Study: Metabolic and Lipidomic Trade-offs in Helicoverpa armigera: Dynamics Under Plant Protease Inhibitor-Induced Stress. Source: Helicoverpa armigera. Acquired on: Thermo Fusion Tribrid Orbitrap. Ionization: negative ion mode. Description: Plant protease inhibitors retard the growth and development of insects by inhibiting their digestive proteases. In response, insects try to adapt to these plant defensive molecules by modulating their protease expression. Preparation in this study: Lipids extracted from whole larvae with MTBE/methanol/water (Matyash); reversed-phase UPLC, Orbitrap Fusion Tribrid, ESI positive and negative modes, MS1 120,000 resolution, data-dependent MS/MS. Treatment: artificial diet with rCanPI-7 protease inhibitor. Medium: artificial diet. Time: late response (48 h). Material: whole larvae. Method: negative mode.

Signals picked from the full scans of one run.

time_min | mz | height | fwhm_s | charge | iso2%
2.46 | 530.336 | 1.3e4 | 14 | - | -
2.49 | 507.218 | 7.2e4 | 14 | 1 | -
2.49 | 567.272 | 6.0e4 | 11 | 1 | -
2.49 | 783.537 | 5.3e4 | 23 | 1 | 14
2.49 | 962.572 | 4.9e4 | 19 | 1 | -
2.49 | 408.307 | 3.7e4 | 11 | - | -
2.49 | 994.616 | 2.8e4 | 27 | - | -
2.49 | 1024.660 | 1.9e4 | 9 | - | -
2.49 | 701.478 | 1.9e4 | 9 | - | -
2.49 | 521.287 | 1.7e4 | 12 | - | -
2.49 | 522.304 | 1.5e4 | 16 | - | -
2.49 | 531.321 | 1.4e4 | 12 | - | -
2.49 | 490.294 | 1.3e4 | 21 | - | -
2.49 | 541.315 | 1.3e4 | 11 | - | -
2.49 | 594.229 | 1.2e4 | 14 | - | -
2.49 | 580.336 | 1.0e4 | 11 | - | -
2.49 | 526.294 | 1.0e4 | 32 | - | -
2.52 | 596.336 | 6.4e4 | 16 | 1 | -
2.52 | 479.383 | 4.5e4 | 32 | 1 | -
2.52 | 407.318 | 3.1e4 | 14 | - | -
2.52 | 552.219 | 2.6e4 | 19 | - | -
2.52 | 409.745 | 1.8e4 | 11 | - | -
2.52 | 404.863 | 1.5e4 | 11 | - | -
2.52 | 476.350 | 1.5e4 | 12 | - | -
2.52 | 535.207 | 1.2e4 | 14 | - | -
2.52 | 779.469 | 1.1e4 | 21 | 1 | -
2.52 | 474.197 | 1.0e4 | 14 | - | -
2.52 | 564.422 | 1.0e4 | 16 | - | -
2.52 | 534.339 | 1.0e4 | 14 | - | -
2.55 | 984.618 | 1.1e4 | 9 | - | -
2.61 | 407.276 | 6.4e4 | 9 | - | -
2.61 | 906.562 | 4.0e4 | 27 | - | -
2.61 | 337.206 | 1.9e4 | 18 | - | -
2.61 | 1028.624 | 1.2e4 | 14 | - | -
2.61 | 602.323 | 1.1e4 | 14 | - | -
2.61 | 491.254 | 1.0e4 | 20 | - | -
2.63 | 975.549 | 9.1e4 | 34 | 1 | -
2.63 | 536.300 | 4.1e4 | 30 | 1 | -
2.63 | 284.224 | 2.8e4 | 14 | - | -
2.63 | 624.326 | 1.6e4 | 23 | - | -
2.63 | 535.307 | 1.4e4 | 18 | - | -
2.66 | 486.307 | 1.2e4 | 11 | - | -
2.66 | 621.202 | 1.1e4 | 28 | - | -
2.66 | 476.392 | 1.1e4 | 5 | - | -
2.69 | 485.267 | 3.1e4 | 23 | - | -
2.69 | 907.566 | 1.9e4 | 25 | - | -
2.69 | 417.286 | 1.9e4 | 23 | 1 | -
2.69 | 816.579 | 1.7e4 | 14 | 1 | -
2.72 | 506.290 | 7.4e4 | 14 | 1 | -
2.72 | 606.238 | 6.4e4 | 39 | 1 | -
2.72 | 623.322 | 4.6e4 | 27 | - | -
2.72 | 1131.589 | 4.5e4 | 20 | 1 | 24
2.72 | 343.286 | 4.4e4 | 14 | 1 | -
2.72 | 1043.537 | 3.0e4 | 18 | 1 | -
2.72 | 585.306 | 2.0e4 | 20 | - | -
2.72 | 1111.523 | 1.8e4 | 12 | 1 | -
2.72 | 857.573 | 1.4e4 | 12 | - | -
2.72 | 651.333 | 1.2e4 | 28 | - | -
2.72 | 590.260 | 1.2e4 | 24 | - | -
2.72 | 1021.555 | 1.1e4 | 18 | 1 | -
2.72 | 381.302 | 1.1e4 | 38 | - | -
2.75 | 590.348 | 6.2e4 | 21 | 1 | -
2.75 | 611.327 | 3.0e4 | 24 | - | -
2.75 | 612.330 | 2.4e4 | 23 | - | -
2.75 | 560.338 | 2.0e4 | 19 | - | -
2.75 | 628.229 | 1.9e4 | 23 | - | -
2.75 | 816.488 | 1.4e4 | 20 | 1 | -
2.75 | 577.276 | 1.3e4 | 18 | - | -
2.75 | 858.535 | 1.3e4 | 16 | - | -
2.75 | 974.549 | 1.2e4 | 32 | - | -
2.75 | 590.272 | 1.1e4 | 29 | - | -
2.78 | 475.282 | 9.2e4 | 18 | - | -
2.78 | 395.292 | 9.2e4 | 16 | 1 | 4
2.78 | 520.305 | 8.0e4 | 16 | 1 | -
2.78 | 581.316 | 7.2e4 | 21 | 1 | 8
2.78 | 604.332 | 3.4e4 | 18 | 1 | -
2.78 | 534.238 | 3.2e4 | 18 | - | -
2.78 | 485.262 | 3.2e4 | 23 | - | -
2.78 | 992.610 | 3.0e4 | 12 | 1 | -
2.78 | 622.290 | 2.3e4 | 21 | 1 | 34
2.78 | 762.278 | 2.2e4 | 18 | - | -
2.78 | 665.294 | 1.8e4 | 23 | 1 | -
2.78 | 733.419 | 1.7e4 | 18 | - | -
2.78 | 602.225 | 1.7e4 | 22 | - | -
2.78 | 476.242 | 1.6e4 | 14 | - | -
2.78 | 716.282 | 1.5e4 | 16 | - | -
2.78 | 609.331 | 1.5e4 | 18 | - | -
2.78 | 1001.614 | 1.5e4 | 11 | 1 | -
2.78 | 1199.575 | 1.2e4 | 14 | - | -
2.78 | 404.258 | 1.2e4 | 19 | - | -
2.78 | 810.200 | 1.2e4 | 18 | - | -
2.78 | 622.209 | 1.2e4 | 25 | - | -
2.78 | 590.318 | 1.0e4 | 29 | - | -
2.78 | 703.408 | 1.0e4 | 9 | 1 | -
2.78 | 621.258 | 1.0e4 | 31 | - | -
2.78 | 536.236 | 1.0e4 | 16 | - | -
2.81 | 680.242 | 7.7e4 | 18 | 1 | -
2.81 | 768.295 | 5.4e4 | 16 | 1 | -
2.81 | 553.271 | 4.8e4 | 31 | 1 | -
2.81 | 551.300 | 4.4e4 | 12 | - | -
2.81 | 543.267 | 3.2e4 | 21 | - | -
2.81 | 748.230 | 3.1e4 | 14 | 1 | -
2.81 | 674.225 | 3.0e4 | 22 | 1 | -
2.81 | 985.561 | 2.3e4 | 16 | 1 | -
2.81 | 836.282 | 2.2e4 | 14 | 1 | -
2.81 | 742.213 | 2.1e4 | 16 | - | -
2.81 | 690.278 | 1.8e4 | 18 | - | -
2.81 | 611.255 | 1.7e4 | 18 | - | -
2.81 | 553.298 | 1.5e4 | 7 | - | -
2.81 | 365.231 | 1.5e4 | 14 | - | -
2.81 | 548.301 | 1.3e4 | 35 | - | -
2.81 | 830.265 | 1.2e4 | 18 | - | -
2.84 | 629.316 | 3.2e4 | 12 | - | -
2.84 | 502.296 | 2.6e4 | 19 | 1 | -
2.84 | 622.343 | 2.3e4 | 30 | 1 | -
2.84 | 696.216 | 1.7e4 | 12 | - | -
2.84 | 407.188 | 1.6e4 | 22 | - | -
2.84 | 381.232 | 1.5e4 | 12 | - | -
2.84 | 816.217 | 1.4e4 | 12 | - | -
2.84 | 670.213 | 1.1e4 | 14 | - | -
2.84 | 434.253 | 1.1e4 | 15 | - | -
2.84 | 758.266 | 1.0e4 | 12 | - | -
2.87 | 535.249 | 3.9e4 | 12 | 1 | -
2.87 | 812.561 | 2.1e4 | 11 | 1 | -
2.87 | 387.115 | 1.7e4 | 36 | - | -
2.87 | 362.247 | 1.5e4 | 15 | - | -
2.87 | 477.300 | 1.3e4 | 11 | - | -
2.87 | 360.715 | 1.3e4 | 36 | - | -
2.90 | 372.276 | 6.3e4 | 15 | 1 | -
2.90 | 440.152 | 2.5e4 | 14 | - | -
2.90 | 424.156 | 2.2e4 | 22 | - | -
2.90 | 395.154 | 1.7e4 | 17 | - | -
2.90 | 268.779 | 1.2e4 | 33 | - | -
2.93 | 1039.600 | 4.5e4 | 17 | 1 | -
2.93 | 578.347 | 3.6e4 | 15 | 1 | -
2.93 | 1127.652 | 3.3e4 | 15 | 1 | -
2.93 | 640.347 | 2.6e4 | 17 | 1 | -
2.93 | 517.305 | 1.3e4 | 15 | - | -
2.93 | 490.295 | 1.1e4 | 22 | - | -
2.93 | 592.293 | 1.1e4 | 17 | - | -
2.96 | 1107.587 | 2.6e4 | 17 | 1 | -
2.96 | 540.371 | 1.9e4 | 15 | 1 | -
2.96 | 561.271 | 1.4e4 | 19 | - | -
2.99 | 1103.652 | 6.9e4 | 12 | 1 | 20
2.99 | 624.293 | 3.3e4 | 17 | 1 | -
2.99 | 1171.639 | 3.2e4 | 13 | 1 | -
2.99 | 692.280 | 2.2e4 | 17 | - | -
2.99 | 592.304 | 1.8e4 | 17 | - | -
2.99 | 903.629 | 1.7e4 | 19 | - | -
2.99 | 541.357 | 1.7e4 | 12 | - | -
2.99 | 409.236 | 1.6e4 | 35 | - | -
2.99 | 654.312 | 1.5e4 | 13 | - | -
2.99 | 1017.618 | 1.5e4 | 13 | 1 | -
2.99 | 600.287 | 1.4e4 | 17 | - | -
2.99 | 1175.574 | 1.3e4 | 17 | 1 | -
2.99 | 379.198 | 1.2e4 | 12 | - | -
2.99 | 660.291 | 1.1e4 | 15 | - | -
2.99 | 686.262 | 1.1e4 | 17 | - | -
3.01 | 530.303 | 1.0e5 | 17 | 1 | 31
3.01 | 670.290 | 5.8e4 | 19 | 1 | -
3.01 | 738.278 | 3.9e4 | 19 | - | -
3.01 | 598.290 | 3.5e4 | 17 | - | -
3.01 | 947.613 | 3.1e4 | 15 | 1 | -
3.01 | 1195.639 | 1.4e4 | 15 | 1 | -
3.01 | 813.285 | 1.3e4 | 19 | - | -
3.01 | 874.252 | 1.2e4 | 17 | 1 | -
3.01 | 536.622 | 1.1e4 | 15 | - | -
3.01 | 722.298 | 1.0e4 | 13 | - | -
3.04 | 734.265 | 1.3e4 | 17 | - | -
3.04 | 970.612 | 1.2e4 | 19 | - | -
3.07 | 744.294 | 9.3e4 | 19 | 1 | 10
3.07 | 760.268 | 1.2e4 | 17 | - | -
3.09 | 812.282 | 4.0e4 | 19 | - | -
3.09 | 902.625 | 3.3e4 | 19 | - | -
3.09 | 383.275 | 2.7e4 | 9 | - | -
3.09 | 402.269 | 1.3e4 | 16 | - | -
3.09 | 270.779 | 1.1e4 | 29 | - | -
3.09 | 739.281 | 1.0e4 | 17 | - | -
3.12 | 878.625 | 5.7e4 | 11 | 1 | 19
3.12 | 860.579 | 4.2e4 | 9 | 1 | -
3.12 | 946.613 | 2.7e4 | 11 | - | -
3.12 | 316.948 | 2.6e4 | 12 | - | -
3.12 | 666.278 | 2.5e4 | 17 | - | -
3.12 | 806.265 | 2.5e4 | 19 | 1 | -
3.12 | 248.961 | 2.0e4 | 13 | - | -
3.12 | 581.238 | 1.9e4 | 7 | - | -
3.12 | 384.935 | 1.9e4 | 11 | - | -
3.12 | 255.233 | 1.9e4 | 27 | - | -
3.12 | 328.099 | 1.7e4 | 7 | - | -
3.12 | 446.906 | 1.6e4 | 11 | - | -
3.12 | 880.269 | 1.6e4 | 17 | 1 | -
3.12 | 1014.601 | 1.4e4 | 9 | 1 | -
3.12 | 882.560 | 1.4e4 | 9 | - | -
3.12 | 409.227 | 1.3e4 | 13 | - | -
3.12 | 528.215 | 1.1e4 | 7 | - | -
3.15 | 519.267 | 1.1e5 | 9 | - | -
3.15 | 669.402 | 5.9e4 | 17 | 1 | -
3.15 | 587.255 | 5.7e4 | 9 | 1 | 13
3.15 | 529.282 | 3.1e4 | 14 | 1 | -
3.15 | 419.269 | 3.1e4 | 12 | - | -
